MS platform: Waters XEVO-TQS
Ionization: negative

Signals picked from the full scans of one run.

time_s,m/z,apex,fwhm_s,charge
561,95.064,5.5e6,66,-
561,95.128,5.1e6,74,-
561,119.009,2.7e6,90,-
561,116.640,2.0e6,16,-
564,95.192,5.1e6,79,-
564,95.256,3.7e6,74,-
567,94.744,4.6e6,92,-
567,208.960,2.0e6,32,-
569,119.201,2.1e6,26,-
569,450.878,1.8e6,21,-
569,498.375,1.7e6,29,-
569,256.206,1.6e6,21,-
572,76.497,1.7e6,11,-
574,119.265,2.0e6,32,-
577,94.488,3.0e6,34,-
577,95.320,3.0e6,26,-
580,94.872,6.4e6,63,-
580,118.881,2.4e6,61,-
580,196.668,2.1e6,13,-
580,227.014,2.0e6,18,-
580,118.817,1.9e6,63,-
580,77.137,1.7e6,32,-
582,115.104,1.8e6,45,-
588,61.643,3.9e6,32,-
588,292.697,1.7e6,63,-
590,265.425,2.5e6,32,-
590,137.128,2.2e6,18,-
590,266.577,1.7e6,24,-
593,119.329,1.7e6,34,-
596,264.849,2.6e6,92,-
596,265.233,2.4e6,40,-
596,265.297,2.2e6,13,-
596,284.310,2.1e6,50,-
596,283.990,1.6e6,24,-
598,498.311,1.8e6,29,-
601,253.261,1.9e6,13,-
601,632.348,1.7e6,26,-
601,478.979,1.6e6,18,-
603,119.073,2.4e6,45,-
603,264.657,2.4e6,37,-
603,266.641,1.8e6,76,-
603,632.476,1.8e6,42,-
606,282.582,2.4e6,42,-
606,268.690,1.7e6,18,-
609,265.041,2.5e6,58,-
609,227.206,2.3e6,21,-
609,367.083,2.2e6,16,-
609,293.017,1.8e6,66,-
609,420.727,1.6e6,21,-
611,451.838,2.0e6,26,-
611,451.774,1.7e6,58,-
614,256.014,2.5e6,42,-
614,266.513,1.9e6,29,-
614,292.825,1.9e6,32,-
614,114.912,1.9e6,63,-
614,325.217,1.6e6,13,-
617,77.073,2.4e6,66,-
617,152.173,2.0e6,45,-
617,479.235,1.9e6,21,-
617,479.363,1.7e6,29,-
617,76.497,1.7e6,21,-
617,311.133,1.6e6,45,-
619,451.326,3.9e6,55,-
619,151.469,2.1e6,53,-
619,118.753,2.0e6,84,-
619,227.078,1.9e6,58,-
619,241.226,1.7e6,71,-
622,478.851,2.1e6,42,-
622,478.979,2.0e6,61,-
622,421.880,1.8e6,50,-
625,115.040,2.8e6,13,-
625,93.016,1.9e6,16,-
625,452.222,1.7e6,76,-
627,264.593,3.0e6,16,-
627,76.817,2.2e6,50,-
627,324.833,1.9e6,18,-
627,268.818,1.7e6,29,-
630,169.075,1.7e6,13,-
630,268.882,1.6e6,74,-
632,255.886,2.5e6,50,-
632,264.721,2.1e6,63,-
632,293.273,1.7e6,32,-
635,478.275,4.6e6,63,-
635,283.734,2.4e6,129,-
638,61.451,2.1e6,69,-
638,479.427,1.9e6,61,-
638,284.502,1.9e6,74,-
638,292.889,1.8e6,111,-
638,293.337,1.7e6,29,-
640,451.198,4.6e6,45,-
640,451.134,3.6e6,21,-
640,267.154,2.2e6,116,-
640,479.619,1.8e6,58,-
640,479.747,1.6e6,21,-
643,477.763,4.4e6,55,-
643,179.767,3.8e6,69,-
643,266.705,2.5e6,16,-
643,449.597,2.3e6,21,-
643,168.691,2.3e6,16,-
646,264.785,3.2e6,18,-
646,267.089,2.2e6,18,-
646,498.439,1.9e6,82,-
646,114.784,1.7e6,32,-
648,256.462,2.6e6,11,-
648,266.833,2.3e6,32,-
648,114.976,2.0e6,21,-
648,151.725,2.0e6,161,-
648,152.109,1.7e6,116,-
648,168.563,1.7e6,29,-
651,478.659,4.7e6,11,-
651,451.966,1.7e6,37,-
651,115.104,1.6e6,37,-
653,254.670,5.8e6,134,-
653,118.945,2.5e6,40,-
656,136.936,2.5e6,24,-
659,451.582,3.2e6,11,-
659,479.299,2.5e6,61,-
659,284.438,2.3e6,18,-
659,136.104,2.2e6,42,-
659,119.073,2.1e6,50,-
661,451.710,1.7e6,79,-
664,185.080,2.5e6,13,-
664,265.169,2.2e6,40,-
664,498.375,1.8e6,79,-
664,256.526,1.7e6,45,-
667,118.817,2.0e6,40,-
667,119.137,1.8e6,50,-
669,265.361,2.6e6,29,-
672,173.108,1.9e6,66,-
672,151.661,1.9e6,24,-
672,477.635,1.8e6,105,-
675,151.789,2.5e6,69,-
675,283.798,1.9e6,163,-
675,284.566,1.7e6,29,-
677,451.390,4.9e6,34,-
677,255.694,2.6e6,29,-
677,172.980,1.9e6,21,-
680,255.630,2.9e6,63,-
680,255.758,2.2e6,90,-
680,172.916,2.2e6,63,-
680,284.246,1.9e6,61,-
682,255.566,4.8e6,53,-
682,284.182,2.1e6,55,-
682,422.392,1.6e6,29,-
685,178.422,4.6e6,37,-
685,422.008,1.8e6,26,-
685,249.100,1.6e6,26,-
688,179.639,4.1e6,29,-
690,479.555,2.2e6,21,-
690,256.590,2.2e6,24,-
690,114.784,1.7e6,37,-
693,227.270,1.6e6,24,-
696,284.374,1.9e6,153,-
696,367.019,1.7e6,69,-
698,268.882,1.9e6,24,-
701,136.808,2.0e6,32,-
701,151.533,1.6e6,26,-
704,499.015,2.7e6,63,-
704,152.173,2.2e6,113,-
704,576.020,1.6e6,34,-
706,498.503,2.6e6,34,-
706,256.270,2.5e6,63,-
706,266.897,2.4e6,26,-
706,367.083,1.7e6,79,-
706,115.168,1.6e6,40,-
709,498.951,3.2e6,18,-
709,498.439,2.3e6,63,-
709,264.977,2.3e6,40,-
709,172.852,2.1e6,21,-
709,479.107,1.9e6,97,-
711,451.006,3.5e6,29,-
711,280.853,1.9e6,40,-
711,479.491,1.8e6,116,-
711,92.695,1.7e6,69,-
714,477.699,3.1e6,16,-
714,256.206,2.7e6,37,-
714,241.034,2.2e6,21,-
717,241.290,2.2e6,42,-
717,451.838,1.9e6,24,-
722,478.595,3.6e6,42,-
722,136.808,1.8e6,74,-
722,169.011,1.6e6,63,-
725,201.214,2.2e6,47,-
727,175.029,2.5e6,11,-
727,255.950,2.4e6,13,-
727,135.911,2.3e6,32,-
730,283.670,3.0e6,18,-
730,201.278,1.7e6,26,-
733,451.454,4.0e6,18,-
733,266.769,2.3e6,155,-
733,168.755,2.0e6,63,-
733,217.987,1.7e6,32,-
735,172.788,2.1e6,32,-
735,200.894,1.9e6,50,-
735,135.847,1.6e6,79,-
738,216.578,9.2e6,95,-
738,267.025,2.3e6,92,-
738,156.911,1.9e6,21,-
740,498.311,2.0e6,55,-
743,137.064,2.6e6,47,-
